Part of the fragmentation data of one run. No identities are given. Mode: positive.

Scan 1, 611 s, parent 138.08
Vs (50-100%)	95.8599 109.8702 119.8749
S (15-50%)	96.9935 121.0174
M (4-15%)	55.8991 71.9236 92.9543 93.9865
W (0-4%)	69.0260

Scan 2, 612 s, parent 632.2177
Vs (50-100%)	614.1551
S (15-50%)	570.1841 588.3608 596.1841 613.1340 615.0761
M (4-15%)	451.2836 511.4395 527.4426 571.1630 587.2335 587.7542 595.3368 596.9854 600.3247 602.1162 604.3574 610.1696 623.2850
W (0-4%)	306.1632 409.1632 522.0326 544.5579 550.1142 568.0272 573.1821 586.4449 622.2262

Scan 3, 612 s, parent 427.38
Vs (50-100%)	409.1182
S (15-50%)	391.1598 410.1170
M (4-15%)	269.0951 365.2456 366.3322 368.2547 381.0507 382.1360 383.0951 384.1492 390.1935 394.9738 400.2257
W (0-4%)	314.0929 338.2988 340.0533 351.0086 352.9430 363.1688 364.0827 369.1113 373.1660 385.2195 391.9213 411.2763 417.6772 418.2035

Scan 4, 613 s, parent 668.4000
Vs (50-100%)	650.2369
S (15-50%)	614.7640 624.2517 649.7307 651.1894
M (4-15%)	547.3501 562.4631 569.0500 606.1577 610.7971 615.3681 622.3701 625.3731 632.0612 633.0812 636.2031 640.7611 652.2665 658.5059 659.2853
W (0-4%)	522.1542 588.3123 604.9589 605.5411 608.1851 623.4947 636.8533 638.2820

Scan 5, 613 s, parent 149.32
Vs (50-100%)	120.9031
S (15-50%)	92.9789 108.0866 130.8728
M (4-15%)	72.8905 77.0420 80.9852 106.8589 108.9828 121.9788 127.1511 129.1633 134.1074 139.9345
W (0-4%)	103.1385 105.9678

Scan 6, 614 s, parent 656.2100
Vs (50-100%)	638.1446
S (15-50%)	620.1859 637.2059 639.0487
M (4-15%)	510.3698 593.2859 594.2722 595.4882 596.1044 609.2828 610.0818 611.1435 612.2866 613.3524 619.4325 620.9632 625.2540 628.2734 646.4478 647.0939
W (0-4%)	414.3849 477.0117 551.3007 552.4714 556.5806 558.8635 567.9044 634.2949

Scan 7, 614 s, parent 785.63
Vs (50-100%)	767.3328
S (15-50%)	741.1432 748.9631 750.1555 768.1967
M (4-15%)	438.0826 492.2111 586.5251 661.3921 669.1319 700.3347 703.2255 704.9561 709.5024 713.1942 719.3270 723.2547 731.2482 742.2824 753.6953 755.4821 762.6835 764.1342 766.7460 773.2513 776.2290 777.0454
W (0-4%)	757.0679

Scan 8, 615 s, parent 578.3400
Vs (50-100%)	560.1216 561.1290
M (4-15%)	514.5927 516.9145 518.2244 533.3265 534.2112 535.0934 542.0613 543.1044 559.3226 568.7964
W (0-4%)	279.0748 429.0710 449.4083 450.1597 455.4204 499.1491 504.4906 505.3640 516.3092 519.2947 524.9635 532.2061 538.0576 548.3235 569.6719

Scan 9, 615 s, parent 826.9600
Vs (50-100%)	808.3244 809.3353
S (15-50%)	782.0873 783.4572 790.2422
M (4-15%)	298.2704 428.3790 518.8215 584.0292 599.5121 696.3250 716.3552 729.2197 734.4453 738.5604 747.4534 764.2112 765.2919 766.2510 780.4466 790.9774 802.8265 804.4672 817.4481
W (0-4%)	581.6118 709.1664 744.3467 794.1890

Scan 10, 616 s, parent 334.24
Vs (50-100%)	316.1016
S (15-50%)	317.0569
M (4-15%)	232.2119 260.1790 272.0940 288.1863 289.0360 290.2268 298.0672 302.1450
W (0-4%)	203.2296 233.1717 254.0103 270.3318 274.2074 281.2345 291.0912 299.1028 304.0595 305.2464 306.1749

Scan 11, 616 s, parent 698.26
Vs (50-100%)	680.1580
S (15-50%)	654.2823 662.2559 679.2755 681.1985
M (4-15%)	410.2475 492.1782 571.9630 582.0586 618.1463 627.3920 634.1586 635.7996 636.3312 644.2318 645.3254 652.4625 655.2286 662.9814 670.4410 688.6668 689.1693
W (0-4%)	477.7522 606.1514 625.1742 637.0123 653.4627 666.4703

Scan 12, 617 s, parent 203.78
Vs (50-100%)	186.0070
S (15-50%)	125.9590 161.0584 161.9954 167.8875 175.0323 176.0814 184.9987 186.9085
M (4-15%)	72.0322 129.0432 135.9639 138.1294 144.0187 145.0660 146.9631 148.0264 155.9992 156.9933 157.9718 158.9810 160.0763 171.1635 172.2082 174.0813 187.9236 188.8395
W (0-4%)	149.8137

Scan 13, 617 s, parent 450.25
Vs (50-100%)	432.2078
S (15-50%)	433.2095
M (4-15%)	368.0801 386.1971 388.1546 389.2269 396.0719 406.2190 407.2034 414.2695 415.0591 418.1596 422.3181 431.1782 440.9279
W (0-4%)	350.1591 369.1174 371.2336 376.0590 387.1940 390.1678 397.1682 403.9768 405.1898 420.1897 427.7126 434.1758 441.8722

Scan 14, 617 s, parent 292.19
Vs (50-100%)	256.1428 274.0935
M (4-15%)	229.1917 230.1847 232.1015 246.1496 248.2533 250.2049 257.1803 264.1143 275.0654
W (0-4%)	165.0865 166.0448 178.1067 193.1956 204.0596 206.1189 218.1413 220.1135 228.0910 234.2339 236.1464 245.1999 246.9390 249.2124 260.0992 262.1591 277.2001

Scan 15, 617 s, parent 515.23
Vs (50-100%)	497.2320
S (15-50%)	498.1760
M (4-15%)	382.1346 426.3370 451.1726 453.0964 469.2411 469.8582 470.9892 479.1883 486.3262 487.1880 496.3055 506.0575
W (0-4%)	284.1433 288.1853 372.3027 385.2953 387.3530 388.0782 439.3024 447.4414 461.2063 470.3956 472.3157 477.2765 483.0063 485.4118

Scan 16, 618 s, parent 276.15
Vs (50-100%)	258.0610
S (15-50%)	230.0598
M (4-15%)	204.1014 216.0803 232.0280 240.1647 243.9840 258.9958 260.9160
W (0-4%)	162.1256 174.0173 176.1735 178.2034 190.1236 198.0463 212.0293 216.8671 220.1423 231.2091 233.0805 234.1114 247.1712 248.1734

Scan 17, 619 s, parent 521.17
Vs (50-100%)	503.1305
S (15-50%)	477.2284 485.1795 502.2268 504.2405
M (4-15%)	393.4328 404.1603 424.5155 442.2581 449.3144 458.1814 459.1815 460.2620 475.1944 476.3709 478.3911 484.1689 486.1452 489.2472 499.8798 512.3862
W (0-4%)	247.1562 391.0405 423.1700 447.1038 467.1916 467.8397 492.2719

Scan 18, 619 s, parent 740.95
Vs (50-100%)	722.3854 723.2981
S (15-50%)	696.2715
M (4-15%)	377.0475 521.0975 657.9196 660.1992 665.0420 669.5449 678.3333 679.2921 693.9908 695.2997 697.3066 700.9738 704.0907 705.2205 708.9858 710.4756 712.2153 718.3956 719.1106 724.0197 731.3870 732.1451
W (0-4%)	615.2684 680.2564 721.8096

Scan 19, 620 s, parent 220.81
Vs (50-100%)	201.9863 202.9837
M (4-15%)	149.9512 160.8806 174.0486 174.9458 176.0038 177.0012 177.9053 179.1301 191.1328 192.0135 192.9462 204.0260
W (0-4%)	147.0895 149.0638 151.1079 160.0364 165.1209 189.0202 206.1157

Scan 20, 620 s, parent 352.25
Vs (50-100%)	334.0881
S (15-50%)	316.1822 335.0267
M (4-15%)	277.1884 292.1796 306.1813 308.2062 317.1428 320.0318 325.0439
W (0-4%)	272.1087 279.0148 288.0557 290.1807 291.1259 307.1653 321.9887 324.0517 333.1690 343.2187

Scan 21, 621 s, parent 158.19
Vs (50-100%)	87.9741 116.8541
S (15-50%)	101.9179 140.0811
M (4-15%)	97.8977 106.9007 111.9834 115.0118 115.8370 125.8837 130.0798 141.0432
W (0-4%)	59.9372 99.9141 113.9237

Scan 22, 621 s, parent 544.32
Vs (50-100%)	442.3141 526.1967 527.0573
S (15-50%)	500.1741 509.0625
M (4-15%)	413.1631 443.2437 465.3144 472.3739 482.3065 483.1363 490.9220 497.9976 498.6703 501.0874 508.2660 512.2310 528.2754 534.6594 535.2205 535.7960
W (0-4%)	257.1320 398.2352 471.4385 481.1562 485.2370 490.0849 525.3515

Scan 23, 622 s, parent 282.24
Vs (50-100%)	264.1678
M (4-15%)	98.0470 152.0453 222.0368 236.1513 238.1281 246.2149 247.2360 250.1431 265.1020 266.9195
W (0-4%)	119.0440 135.0994 173.0037 191.1259 204.1604 210.1582 237.0341 239.0919 240.2116 252.1993 254.1750 255.2321

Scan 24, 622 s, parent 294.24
Vs (50-100%)	276.0783
S (15-50%)	248.2782 277.0636
M (4-15%)	142.0323 155.9677 167.1704 220.1784 234.1328 238.0390 249.1076 250.3018 251.1763 258.0830 264.2896 265.9928
W (0-4%)	137.9267 158.9216 194.2114 206.0975 210.0979 212.0157 230.0509 236.0969 247.1452 252.1681 259.1913 262.0737 275.3244

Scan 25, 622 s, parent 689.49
Vs (50-100%)	671.1713
S (15-50%)	653.1484 654.0802 672.1051
M (4-15%)	505.6549 627.1685 629.1599 635.3204 636.6981 643.1669 645.4841 646.1864 657.4895 666.4418 680.0884 680.7095
W (0-4%)	270.0663 446.6690 565.4694 591.1714 601.1168 617.2036 626.2466 632.5290 644.9088 655.0575 662.1502 673.3253

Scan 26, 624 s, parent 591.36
Vs (50-100%)	573.1963
S (15-50%)	547.0931 574.1755
M (4-15%)	177.0695 221.0177 265.1369 352.9847 397.1745 415.2130 503.2519 529.2808 545.1213 546.1242 548.3968 555.0797 556.1968 572.2721
W (0-4%)	309.0960 459.1123 476.1643 485.3104 511.1430 528.2239 530.5276 537.2550 559.1522 561.3628 575.2884

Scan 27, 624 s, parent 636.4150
Vs (50-100%)	591.1378 618.1255
S (15-50%)	619.1583
M (4-15%)	265.1834 309.1470 353.1160 397.2495 503.1744 547.2104 556.0765 574.3997 591.6768 592.2355 600.2469 601.0920 604.5563 617.5372
W (0-4%)	221.0712 491.1175 563.1038 565.3839 573.0449 573.8885 575.3959 576.1734 583.0705 593.1689 626.5545

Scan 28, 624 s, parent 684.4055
Vs (50-100%)	666.2989
S (15-50%)	570.1917
M (4-15%)	227.0933 323.0943 454.1661 640.3140 648.2402 666.8085 667.3859
W (0-4%)	487.1602 553.3133 641.2615 649.0365

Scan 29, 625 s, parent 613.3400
Vs (50-100%)	613.3344
S (15-50%)	595.1714
M (4-15%)	596.0626
W (0-4%)	410.2590 418.9756 444.1735 463.0472 533.2953 534.4123 549.1370 551.3361 559.0073 567.1614 568.3939 569.2563 570.0659 577.1310 578.2560 582.5745 594.3410 604.4811

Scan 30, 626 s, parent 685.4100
Vs (50-100%)	570.2137 666.3391 667.3596
S (15-50%)	227.1484 454.2704 571.1687
M (4-15%)	455.2650 553.2113 640.4244 641.3162 649.2397 668.2839
W (0-4%)	214.0973 228.0851 323.2871 471.2217 542.3515 665.7554

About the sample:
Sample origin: Spheciospongia vesparium
Mass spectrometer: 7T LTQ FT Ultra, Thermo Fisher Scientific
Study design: Dissolved organic matter in reef seawater was profiled to test how sponge metabolism changes its composition. Seawater entering (inhalant) and exiting (exhalent) two Caribbean sponge species was compared with off reef seawater.
Treatment: inhalant reef water
Material: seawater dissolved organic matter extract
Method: reverse phase LC, positive ESI, FT-ICR
Setting: near-shore hard bottom reef
Project: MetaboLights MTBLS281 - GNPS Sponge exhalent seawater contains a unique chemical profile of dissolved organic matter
